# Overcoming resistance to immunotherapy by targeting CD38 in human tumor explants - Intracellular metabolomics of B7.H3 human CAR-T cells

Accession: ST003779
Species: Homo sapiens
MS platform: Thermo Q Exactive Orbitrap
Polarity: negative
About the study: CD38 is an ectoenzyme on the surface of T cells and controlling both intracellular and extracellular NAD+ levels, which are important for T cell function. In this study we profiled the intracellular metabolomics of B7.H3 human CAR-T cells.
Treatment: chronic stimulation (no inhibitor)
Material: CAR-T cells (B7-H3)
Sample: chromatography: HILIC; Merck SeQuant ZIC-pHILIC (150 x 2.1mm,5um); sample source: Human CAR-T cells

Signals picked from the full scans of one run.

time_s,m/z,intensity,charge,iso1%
1070,334.922,5.2e5,-,-
1070,880.717,4.9e5,-,-
1070,208.954,4.9e5,-,-
1070,91.739,3.3e5,-,-
1071,580.311,1.8e6,2,73
1071,825.228,1.7e6,-,-
1071,378.886,1.3e6,-,-
1071,813.736,1.3e6,-,-
1071,389.876,1.2e6,-,-
1071,692.784,1.1e6,-,-
1071,420.863,1.1e6,-,-
1071,855.728,1.1e6,-,-
1071,315.401,1.0e6,-,-
1071,91.637,9.8e5,-,-
1071,817.400,9.6e5,-,-
1071,294.886,9.0e5,-,-
1071,803.072,8.0e5,-,-
1071,310.934,7.5e5,-,-
1071,852.720,7.4e5,-,-
1071,73.978,6.4e5,-,-
1071,205.965,6.2e5,-,-
1071,909.370,5.9e5,3,141
1071,697.106,5.0e5,3,133
1071,323.904,5.0e5,-,-
1071,162.982,5.0e5,-,-
1071,449.860,4.8e5,-,-
1071,100.219,4.8e5,-,-
1071,70.312,4.7e5,-,-
1071,923.363,4.1e5,-,-
1071,87.972,3.6e5,-,-
1072,134.973,1.8e6,-,-
1072,838.395,1.4e6,-,-
1072,303.908,1.1e6,-,-
1072,91.639,1.1e6,-,-
1072,790.075,9.5e5,-,-
1072,966.014,8.6e5,-,-
1072,167.960,7.8e5,-,-
1072,79.864,7.7e5,-,-
1072,306.921,7.2e5,-,-
1072,186.972,6.4e5,-,-
1072,207.953,5.7e5,-,-
1072,271.937,5.6e5,-,-
1072,70.313,5.3e5,-,-
1072,82.087,4.8e5,-,-
1072,85.752,4.2e5,-,-
1072,87.974,4.0e5,-,-
1072,269.957,2.9e5,-,-
1072,97.525,2.8e5,-,-
1073,189.942,1.6e6,-,-
1073,683.776,1.2e6,-,-
1073,454.351,1.1e6,2,52
1073,204.970,1.1e6,-,-
1073,387.878,1.1e6,-,-
1073,527.329,1.0e6,-,-
1073,79.865,8.1e5,-,-
1073,919.701,8.1e5,-,-
1073,237.932,7.7e5,-,-
1073,768.084,7.4e5,-,-
1073,895.704,6.9e5,-,-
1073,254.928,6.8e5,-,-
1073,354.892,6.0e5,-,-
1073,416.899,6.0e5,-,-
1073,732.761,6.0e5,-,-
1073,188.930,5.9e5,-,-
1073,73.977,5.2e5,-,-
1073,782.079,4.9e5,-,-
1073,185.976,4.6e5,-,-
1073,482.871,4.4e5,-,-
1073,161.976,3.1e5,-,-
1074,156.955,1.7e6,-,-
1074,898.208,1.5e6,2,88
1074,171.960,1.5e6,-,-
1074,124.001,1.2e6,-,-
1074,335.397,1.1e6,-,-
1074,951.191,9.2e5,-,-
1074,270.942,8.4e5,-,-
1074,931.025,6.5e5,-,-
1074,917.701,6.4e5,-,-
1074,76.200,6.0e5,-,-
1074,376.886,5.2e5,-,-
1074,150.962,4.9e5,-,-
1074,81.015,4.2e5,-,-
1074,99.748,2.9e5,-,-
1075,560.817,1.7e6,-,-
1075,601.805,1.2e6,-,-
1075,825.395,1.0e6,-,-
1075,932.695,9.1e5,-,-
1075,830.736,5.3e5,-,-
1075,163.994,4.3e5,-,-
1075,242.944,3.8e5,-,-
1075,220.918,2.5e5,-,-
1075,93.859,2.3e5,-,-
1077,162.953,1.6e6,-,-
1077,400.840,1.2e6,-,-
1077,719.097,1.1e6,-,-
1077,162.969,6.9e5,-,-
1077,972.685,6.8e5,-,-
1077,705.772,6.1e5,-,-
1077,168.961,5.0e5,-,-
1077,667.282,5.0e5,-,-
1077,180.970,4.2e5,-,-
1077,168.973,3.0e5,-,-
1077,434.855,2.6e5,-,-
1078,984.175,7.5e5,-,-
1078,643.797,5.2e5,-,-
1078,266.928,4.5e5,-,-
1078,141.981,3.2e5,-,-
1078,187.959,3.2e5,-,-
1079,648.119,9.6e5,-,-
1079,838.728,5.0e5,-,-
1079,228.956,3.2e5,-,-
1080,417.861,4.8e5,-,-
1081,162.948,4.1e5,-,-
1081,200.957,3.9e5,-,-
1081,225.968,3.0e5,-,-
1082,228.836,2.5e5,-,-
1083,372.893,4.7e5,-,-
1085,412.885,3.0e5,-,-
1086,865.374,2.5e5,-,-
1086,240.949,2.4e5,-,-
1086,409.356,1.9e5,-,-
1087,674.270,2.1e5,2,108
1088,693.764,8.4e5,1,26
1088,746.745,6.2e5,-,-
1088,799.729,4.5e5,-,-
1088,587.797,4.4e5,-,-
1088,914.026,3.4e5,-,-
1088,905.692,3.3e5,-,-
1088,936.015,3.0e5,-,-
1088,351.873,2.9e5,-,-
1088,188.930,2.5e5,-,-
1088,759.410,2.2e5,-,-
1089,116.959,1.6e6,-,-
1089,640.780,9.2e5,1,21
1089,620.784,9.0e5,-,-
1089,673.768,8.9e5,1,26
1089,726.749,7.8e5,-,-
1089,779.732,7.2e5,1,15
1089,832.713,3.6e5,-,-
1089,830.051,3.5e5,-,-
1089,376.370,3.0e5,2,73
1089,794.731,2.6e5,-,-
1089,534.814,1.9e5,-,-
1089,800.055,1.7e5,-,-
1090,375.868,1.7e6,1,13
1090,567.801,6.1e5,-,-
1090,461.836,4.0e5,-,-
1090,885.696,3.6e5,-,-
1090,900.694,2.8e5,-,-
1090,813.387,1.8e5,-,-
1090,818.715,1.8e5,-,-
1091,628.771,1.7e6,1,14
1091,562.798,1.3e6,-,-
1091,284.898,1.0e6,-,-
1091,840.703,9.2e5,-,-
1091,946.667,7.7e5,-,-
1091,681.755,5.4e5,-,-
1091,754.733,4.4e5,-,-
1091,575.788,3.6e5,-,-
1091,807.715,3.2e5,1,34
1091,668.764,3.0e5,-,-
1091,500.823,2.9e5,-,-
1091,913.680,2.5e5,-,-
1091,458.832,2.3e5,-,-
1091,924.680,2.0e5,-,-
1093,734.736,9.0e5,1,22
1093,701.750,5.8e5,1,34
1093,288.895,5.5e5,-,-
1093,648.767,5.0e5,1,25
1093,352.867,4.6e5,-,-
1093,328.888,3.5e5,-,-
1093,787.719,3.4e5,-,-
1093,595.784,2.6e5,-,-
1093,860.698,1.9e5,-,-
1093,815.703,1.8e5,-,-
1094,856.676,4.9e5,-,-
1094,383.855,4.4e5,1,22
1094,709.738,4.2e5,-,-
1094,689.742,4.1e5,1,31
1094,742.722,3.6e5,1,38
1094,962.641,3.1e5,1,25
1094,762.720,3.1e5,-,-
1094,656.754,2.9e5,1,33
1094,795.706,2.5e5,-,-
1094,469.823,2.2e5,-,-
1094,770.708,1.9e5,-,-
1095,578.772,4.4e5,-,-
1095,750.712,4.3e5,-,-
1095,636.758,4.0e5,1,30
1095,140.939,3.1e5,-,-
1095,717.724,3.0e5,1,44
1096,200.941,1.3e6,-,-
1096,538.779,8.3e5,1,8
1096,644.745,6.5e5,1,23
1096,363.859,6.0e5,1,21
1096,222.923,5.0e5,-,-
1096,371.846,3.1e5,1,26
1096,583.775,2.9e5,-,-
1096,705.715,2.7e5,1,45
1096,184.929,2.7e5,-,-
